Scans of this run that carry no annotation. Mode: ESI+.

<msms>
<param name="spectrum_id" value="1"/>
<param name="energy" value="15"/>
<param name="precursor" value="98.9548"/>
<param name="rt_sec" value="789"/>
<MZ>82.909</MZ>
<i>100</i>
</msms>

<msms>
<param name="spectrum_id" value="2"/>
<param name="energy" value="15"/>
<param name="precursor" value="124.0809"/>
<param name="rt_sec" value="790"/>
<MZ>124.079 123.085</MZ>
<i>100 79</i>
</msms>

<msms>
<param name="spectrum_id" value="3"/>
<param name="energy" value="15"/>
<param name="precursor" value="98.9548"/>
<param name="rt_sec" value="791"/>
<MZ>97.106 95.943 77.932 72.941 70.978 64.887 55.083 55.051 54.074 50.064</MZ>
<i>46 67 41 59 87 72 77 90 54 100</i>
</msms>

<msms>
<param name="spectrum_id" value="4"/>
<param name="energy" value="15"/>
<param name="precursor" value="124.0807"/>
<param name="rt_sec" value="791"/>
<MZ>109.071 108.057 107.052 84.038 60.975</MZ>
<i>100 49 31 23 20</i>
</msms>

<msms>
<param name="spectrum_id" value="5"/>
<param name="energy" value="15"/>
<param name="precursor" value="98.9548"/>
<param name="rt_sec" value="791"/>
<MZ>58.257</MZ>
<i>100</i>
</msms>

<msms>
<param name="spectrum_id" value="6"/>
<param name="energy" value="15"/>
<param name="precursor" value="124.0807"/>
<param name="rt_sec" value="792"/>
<MZ>124.079 109.070 85.070 67.022</MZ>
<i>43 30 100 54</i>
</msms>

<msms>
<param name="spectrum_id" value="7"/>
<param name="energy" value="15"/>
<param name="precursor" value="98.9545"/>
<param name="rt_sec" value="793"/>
<MZ>89.197</MZ>
<i>100</i>
</msms>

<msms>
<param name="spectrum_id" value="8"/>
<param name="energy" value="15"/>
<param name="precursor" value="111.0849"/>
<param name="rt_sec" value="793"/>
<MZ>111.084 98.956 97.949 97.053</MZ>
<i>37 100 73 71</i>
</msms>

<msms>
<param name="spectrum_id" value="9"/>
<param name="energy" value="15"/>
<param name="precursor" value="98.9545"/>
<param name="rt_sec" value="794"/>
<MZ>54.365</MZ>
<i>100</i>
</msms>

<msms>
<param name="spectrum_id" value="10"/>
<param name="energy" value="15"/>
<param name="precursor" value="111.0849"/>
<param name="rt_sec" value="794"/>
<MZ>100.947 99.958 95.945 94.058 70.058 58.964 55.983 50.975</MZ>
<i>65 88 65 67 76 44 100 91</i>
</msms>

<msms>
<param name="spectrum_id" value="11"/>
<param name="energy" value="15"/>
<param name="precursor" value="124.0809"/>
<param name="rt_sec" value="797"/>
<MZ>124.083 110.054 108.050</MZ>
<i>100 64 51</i>
</msms>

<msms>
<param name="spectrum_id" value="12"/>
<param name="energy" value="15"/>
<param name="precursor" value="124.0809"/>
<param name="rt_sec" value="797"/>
<MZ>111.088 97.071 92.397</MZ>
<i>66 52 100</i>
</msms>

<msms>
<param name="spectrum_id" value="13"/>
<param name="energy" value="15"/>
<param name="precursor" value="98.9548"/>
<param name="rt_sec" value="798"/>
<MZ>67.464</MZ>
<i>100</i>
</msms>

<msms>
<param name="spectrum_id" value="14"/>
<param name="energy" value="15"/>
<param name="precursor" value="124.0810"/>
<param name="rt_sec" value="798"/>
<MZ>111.187 98.944 73.636</MZ>
<i>86 100 83</i>
</msms>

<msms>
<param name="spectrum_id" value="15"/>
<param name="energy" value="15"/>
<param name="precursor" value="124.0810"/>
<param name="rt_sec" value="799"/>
<MZ>108.074 102.733</MZ>
<i>100 56</i>
</msms>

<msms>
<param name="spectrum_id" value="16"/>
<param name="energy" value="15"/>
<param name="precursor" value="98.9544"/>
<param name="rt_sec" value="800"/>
<MZ>98.191</MZ>
<i>100</i>
</msms>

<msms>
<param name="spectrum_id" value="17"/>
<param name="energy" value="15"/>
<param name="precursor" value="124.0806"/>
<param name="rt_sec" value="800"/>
<MZ>124.082 108.044 95.051 84.938</MZ>
<i>15 74 100 27</i>
</msms>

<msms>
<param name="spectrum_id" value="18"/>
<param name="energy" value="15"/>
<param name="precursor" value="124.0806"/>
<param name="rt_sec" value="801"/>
<MZ>107.055 97.962</MZ>
<i>100 100</i>
</msms>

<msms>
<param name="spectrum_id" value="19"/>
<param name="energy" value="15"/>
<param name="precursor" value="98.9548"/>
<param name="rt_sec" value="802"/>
<MZ>60.984</MZ>
<i>100</i>
</msms>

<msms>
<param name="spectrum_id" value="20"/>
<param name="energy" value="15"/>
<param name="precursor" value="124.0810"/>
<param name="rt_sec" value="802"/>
<MZ>124.081 83.053</MZ>
<i>100 21</i>
</msms>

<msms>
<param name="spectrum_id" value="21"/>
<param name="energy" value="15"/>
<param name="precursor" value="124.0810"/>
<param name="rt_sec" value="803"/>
<MZ>109.070 107.052 87.063</MZ>
<i>37 27 100</i>
</msms>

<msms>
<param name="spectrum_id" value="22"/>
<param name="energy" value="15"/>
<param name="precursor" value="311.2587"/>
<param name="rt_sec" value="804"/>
<MZ>311.257 297.071 296.330 287.128 284.832 267.171 267.105 254.865 253.068 251.136 249.014 241.843 233.021 231.079 231.053 225.121 224.035 219.117 213.231 207.030 204.976 203.081 203.043 200.024 193.128 189.967 183.076 178.074 169.870 164.115 160.086 153.979 138.895 131.077 65.952 55.961</MZ>
<i>100 3 5 4 5 4 5 6 7 5 6 6 6 4 4 7 6 5 5 4 6 6 14 5 9 3 8 5 13 4 4 5 8 9 4 5</i>
</msms>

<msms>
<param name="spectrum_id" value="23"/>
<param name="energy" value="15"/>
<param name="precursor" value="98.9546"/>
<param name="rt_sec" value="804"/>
<MZ>98.074</MZ>
<i>100</i>
</msms>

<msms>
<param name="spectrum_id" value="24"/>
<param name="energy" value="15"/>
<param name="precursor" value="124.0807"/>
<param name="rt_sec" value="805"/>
<MZ>124.079 98.310 96.928 86.053</MZ>
<i>100 94 81 72</i>
</msms>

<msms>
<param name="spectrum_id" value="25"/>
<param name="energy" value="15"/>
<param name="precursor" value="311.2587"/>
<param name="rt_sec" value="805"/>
<MZ>311.262 311.255 270.162 267.066 258.162 241.196 236.208 225.072 203.010 199.061 192.977 185.991 181.070 181.025 181.011 174.100 159.988 151.037 135.075 135.068 131.079 121.070 105.030 81.044</MZ>
<i>100 97 41 19 41 29 17 22 12 20 12 29 20 18 17 30 17 14 17 12 22 14 18 12</i>
</msms>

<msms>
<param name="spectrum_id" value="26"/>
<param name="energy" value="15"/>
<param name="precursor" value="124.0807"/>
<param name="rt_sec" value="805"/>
<MZ>124.081 111.067 107.055 68.247 55.814</MZ>
<i>100 52 90 81 57</i>
</msms>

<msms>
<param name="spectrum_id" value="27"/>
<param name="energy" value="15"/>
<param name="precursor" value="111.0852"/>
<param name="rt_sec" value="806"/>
<MZ>111.086 100.949 98.952 82.032 75.015</MZ>
<i>100 9 8 20 8</i>
</msms>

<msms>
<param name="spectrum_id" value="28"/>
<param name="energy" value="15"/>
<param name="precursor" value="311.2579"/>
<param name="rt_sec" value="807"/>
<MZ>311.258 297.121 272.090 266.131 264.004 246.050 241.040 233.034 228.913 223.997 204.080 201.108 198.039 198.014 193.156 193.046 192.159 185.074 184.152 184.084 179.078 175.026 163.145 163.107 154.066 151.094 146.062 133.081 124.870 117.065 95.966 85.020</MZ>
<i>100 24 40 17 43 32 21 19 22 21 19 39 17 19 38 27 48 17 16 68 29 50 20 31 24 87 53 46 18 17 27 37</i>
</msms>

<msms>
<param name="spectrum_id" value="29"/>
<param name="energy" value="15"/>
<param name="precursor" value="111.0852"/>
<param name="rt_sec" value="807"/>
<MZ>111.089 99.944 99.941 95.946 81.932</MZ>
<i>100 14 49 64 29</i>
</msms>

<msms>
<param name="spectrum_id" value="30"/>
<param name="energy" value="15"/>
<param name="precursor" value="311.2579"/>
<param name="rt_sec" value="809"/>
<MZ>311.255 297.222 277.045 273.074 268.185 268.137 253.159 253.145 239.139 233.008 231.984 228.975 227.127 218.103 216.142 211.867 210.910 209.009 202.018 198.004 197.172 192.965 191.124 191.000 184.025 179.076 170.067 165.059 158.076 141.998 135.078 130.060 124.081 98.956 96.939 91.049</MZ>
<i>100 10 6 6 6 9 6 7 5 18 7 7 7 6 7 7 11 7 8 11 6 7 10 5 5 7 14 6 6 5 23 13 6 5 6 19</i>
</msms>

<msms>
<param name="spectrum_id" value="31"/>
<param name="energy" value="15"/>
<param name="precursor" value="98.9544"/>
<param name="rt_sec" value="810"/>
<MZ>54.200</MZ>
<i>100</i>
</msms>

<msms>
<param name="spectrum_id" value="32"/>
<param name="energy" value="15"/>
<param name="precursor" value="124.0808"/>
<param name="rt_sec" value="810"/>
<MZ>124.083 124.079 123.086</MZ>
<i>100 38 50</i>
</msms>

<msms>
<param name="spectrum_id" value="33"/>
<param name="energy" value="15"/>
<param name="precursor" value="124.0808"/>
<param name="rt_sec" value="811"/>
<MZ>124.043 123.086 123.059 123.047</MZ>
<i>28 76 100 56</i>
</msms>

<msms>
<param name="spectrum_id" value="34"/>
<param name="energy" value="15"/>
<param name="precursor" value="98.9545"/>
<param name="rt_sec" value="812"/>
<MZ>88.522 73.493</MZ>
<i>100 69</i>
</msms>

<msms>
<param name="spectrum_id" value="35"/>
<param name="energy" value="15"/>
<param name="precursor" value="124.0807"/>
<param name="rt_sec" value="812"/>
<MZ>124.080 111.087 83.053</MZ>
<i>52 52 100</i>
</msms>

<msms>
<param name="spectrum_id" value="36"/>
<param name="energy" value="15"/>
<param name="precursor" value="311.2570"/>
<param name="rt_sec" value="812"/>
<MZ>311.255 300.066 281.049 275.123 271.112 269.066 255.061 249.138 241.117 228.235 227.100 217.063 215.268 214.974 213.866 203.085 194.069 187.084 180.940 175.009 165.066 157.081 154.122 154.107 149.090 139.981 135.083 131.078 123.059 120.082 119.054 109.059 107.066 106.058 95.078 67.047</MZ>
<i>100 27 38 22 38 63 22 34 27 23 29 22 29 36 22 32 36 47 81 25 31 50 28 42 47 22 32 20 21 23 42 24 44 25 27 20</i>
</msms>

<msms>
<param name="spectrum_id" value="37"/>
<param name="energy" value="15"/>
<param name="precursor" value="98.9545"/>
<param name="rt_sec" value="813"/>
<MZ>97.592</MZ>
<i>100</i>
</msms>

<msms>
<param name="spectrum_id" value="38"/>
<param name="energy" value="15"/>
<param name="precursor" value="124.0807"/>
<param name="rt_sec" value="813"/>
<MZ>124.081 93.038</MZ>
<i>100 44</i>
</msms>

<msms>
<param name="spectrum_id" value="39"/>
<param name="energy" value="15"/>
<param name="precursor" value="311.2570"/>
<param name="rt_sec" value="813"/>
<MZ>311.256 284.294 282.050 273.094 263.058 250.966 249.991 239.160 223.148 222.134 213.860 211.145 203.176 201.148 201.111 201.081 200.032 188.995 182.052 181.096 178.092 175.105 174.071 173.999 172.044 163.095 163.023 158.064 144.076 121.096 121.056 116.103 93.052 91.924 91.047 82.021</MZ>
<i>64 28 33 19 42 27 63 69 41 33 37 21 24 21 19 23 26 100 65 29 19 33 32 21 27 19 59 23 19 64 19 37 26 35 63 22</i>
</msms>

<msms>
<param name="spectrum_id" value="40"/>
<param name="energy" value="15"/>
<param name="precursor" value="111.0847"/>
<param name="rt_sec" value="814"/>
<MZ>111.084 99.940 76.927 63.994</MZ>
<i>38 70 70 100</i>
</msms>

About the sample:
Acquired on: Waters SYNAPT G2-S
